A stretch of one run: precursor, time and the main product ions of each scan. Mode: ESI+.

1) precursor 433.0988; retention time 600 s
90.9782 60
129.9925 50
161.0270 70
162.9980 96
173.0145 54
179.0300 56
184.8913 191
213.0567 51
224.0317 54
265.1791 72
287.3174 55
321.2403 54
348.2016 55
365.1110 999
366.1143 135
373.1978 68
386.2395 49
431.3572 68

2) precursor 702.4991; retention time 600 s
87.0450 108
99.0817 120
157.1251 337
163.1173 122
184.8888 137
219.2258 112
226.0714 107
226.9557 354
261.2350 107
295.1432 119
311.2963 120
352.9780 132
365.1101 999
366.1043 166
379.7430 112
682.4856 107
698.9709 207
699.4582 149

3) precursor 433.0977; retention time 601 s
90.9798 71
104.9946 83
136.0075 62
158.9665 74
163.0009 63
177.0151 64
184.8921 116
238.9522 64
252.8798 101
259.1795 65
280.1619 61
291.1441 60
365.1104 999
366.1156 85
388.2657 68
431.1803 76
431.2330 61
431.3851 78

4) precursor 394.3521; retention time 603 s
90.9772 17
106.0652 8
107.9657 6
133.0900 10
134.0988 191
135.1002 25
158.9666 10
181.1134 8
184.8879 8
226.9528 12
282.2275 7
322.2587 43
323.2641 49
323.3040 9
324.2637 13
355.2585 14
392.3120 7
394.3524 999

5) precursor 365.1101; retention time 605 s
158.9687 82
163.0060 84
164.1116 72
182.1047 82
182.9023 111
185.0458 82
203.1982 93
207.1417 74
212.1265 77
213.0105 74
217.1296 74
235.0600 86
235.2063 85
244.9634 91
252.1335 72
305.0781 82
327.2340 91
365.1108 999

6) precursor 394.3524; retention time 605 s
57.9180 132
90.9772 236
100.9924 143
107.9731 133
134.1019 301
136.1167 145
158.0809 149
158.9636 177
161.0254 124
172.1216 124
184.8882 153
184.9241 126
185.8931 132
203.1217 145
225.8834 133
226.9550 179
239.1216 135
394.3528 999

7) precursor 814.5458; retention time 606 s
87.0457 276
131.0690 93
146.0901 120
163.0031 92
200.1226 222
203.1304 140
229.1522 105
261.1799 147
319.2176 112
341.2022 126
417.2503 228
429.2807 137
457.2800 194
515.3446 116
591.3764 137
649.4286 108
689.4518 105
814.5392 999

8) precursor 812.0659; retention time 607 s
87.0462 915
115.0782 601
117.0929 975
145.0905 276
175.1324 793
200.1221 360
203.1314 999
229.1481 259
233.1752 328
261.1730 590
341.1931 259
359.2038 297
417.2469 416
475.2986 384
707.4610 280
708.4714 265
792.0444 461
807.5439 286

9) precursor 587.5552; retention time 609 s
90.9792 64
117.0934 67
148.9832 69
172.1019 65
184.8915 160
226.9511 75
262.0712 59
266.2097 68
267.0547 55
284.8148 72
301.0638 62
359.0947 58
364.1107 55
365.1084 276
392.2362 55
523.4904 57
527.3679 63
587.5575 999

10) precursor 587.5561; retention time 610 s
90.9796 42
107.9690 46
109.9693 44
117.0911 36
148.9854 57
172.1008 46
175.9582 36
189.0585 36
217.0898 43
226.9602 51
227.9765 36
231.1661 42
252.0925 39
288.9440 36
365.1110 106
387.2407 36
585.4810 40
587.5554 999

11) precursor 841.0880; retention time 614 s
87.0464 999
99.0817 299
117.0930 369
145.0837 345
200.1241 345
200.9595 201
203.1338 739
216.9269 315
226.9546 310
255.1543 255
258.1661 231
261.1779 299
280.8445 215
417.2522 429
430.9237 242
475.2949 215
500.3159 204
533.3440 315

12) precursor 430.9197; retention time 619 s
90.9799 266
123.1012 110
124.1267 110
142.9775 117
148.9874 104
158.9659 240
162.9928 120
165.0922 131
177.0112 99
184.8911 170
185.0455 104
226.9537 208
347.1057 99
365.1091 999
366.1055 154
428.3402 118
429.2471 122
429.3167 161

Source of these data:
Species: Homo sapiens
MS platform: maXis
Study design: Untargeted LC-MS metabolomics of human breast milk samples to detect maternal drugs and dietary compounds in milk. The runs are milk samples from mothers plus blanks; there is no experimental group design.
Sample: method: RPLC positive mode, maXis impact HD; material: breast milk
Study: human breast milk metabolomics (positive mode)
